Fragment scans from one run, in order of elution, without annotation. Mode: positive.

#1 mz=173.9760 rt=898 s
84.9603 763
90.9457 226
97.9683 204
98.9739 120
111.9804 103
113.0857 100
113.9349 100
113.9626 333
116.9726 217
120.1290 158
125.9877 210
128.0483 278
128.9509 113
131.9510 107
131.9738 271
132.9629 152
141.9592 230
143.9961 566
144.9784 94
149.9415 246
149.9618 165
152.9805 107
153.9576 188
155.9740 359
159.9684 999
160.9900 239
170.9811 110
171.9720 126

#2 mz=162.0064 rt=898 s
84.9614 65
88.9514 33
90.9520 111
97.9694 999
98.9725 40
100.9458 49
102.9509 46
111.9497 33
113.9642 793
114.0396 64
114.0625 50
114.9671 66
115.9792 144
116.9757 46
117.9844 33
118.9439 143
119.9576 42
119.9760 73
128.9416 46
131.9482 73
131.9750 570
136.9528 93
136.9802 37
139.9654 40
141.9585 207
150.9744 64
154.9625 85
159.9687 328

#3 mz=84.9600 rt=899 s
78.8285 106
84.9601 999

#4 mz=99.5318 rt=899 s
77.9986 62
86.0069 21
87.0043 999
88.0233 47
90.9474 120
95.0125 25
96.0098 519
97.0102 88
98.0107 22

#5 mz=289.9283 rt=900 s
84.9615 172
110.0761 56
128.8709 143
128.8974 59
130.1063 58
157.8761 63
179.8803 79
180.8878 163
180.9402 59
190.8728 64
198.8990 122
202.8690 64
208.8806 139
215.9034 63
226.8961 412
236.8833 98
238.9128 59
246.8606 151
247.8668 110
248.9034 92
254.8856 235
255.9151 124
264.8767 400
266.9092 81
282.8850 999
283.8904 73
283.9211 66
284.9254 96

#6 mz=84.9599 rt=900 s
77.9980 84
81.0170 194
84.9600 999

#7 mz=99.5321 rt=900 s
77.9996 86
86.0065 33
87.0045 999
88.0053 25
88.0234 36
90.9482 109
95.0121 21
96.0098 679
97.0105 77

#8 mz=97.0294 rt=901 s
77.9991 160
81.9377 25
86.0074 155
87.0053 999
88.0073 27
90.9485 86
95.0133 55

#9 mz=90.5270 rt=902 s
77.9980 105
79.0185 60
86.0069 50
87.0048 999
88.0035 22
88.0237 62
88.9402 26
89.0035 23

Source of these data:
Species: Mus musculus
Mass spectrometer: maXis
Run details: genotype: Cd8a knockout; material: feces; health: NASH, obesity, HCC,CD8KO, ABX; strain: C57Bl/6; antibiotics: ampicillin, vancomycin, neomycin, metronidazole; extract: ethanol-water (9:1); time: 11 months; method: reverse phase C18, ESI positive, maXis Impact HD; treatment: high-fat diet
Data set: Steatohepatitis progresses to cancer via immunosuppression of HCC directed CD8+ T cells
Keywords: Steatohepatitis, cancer, immunosuppression, NASH, NAFLD, HCC
Repository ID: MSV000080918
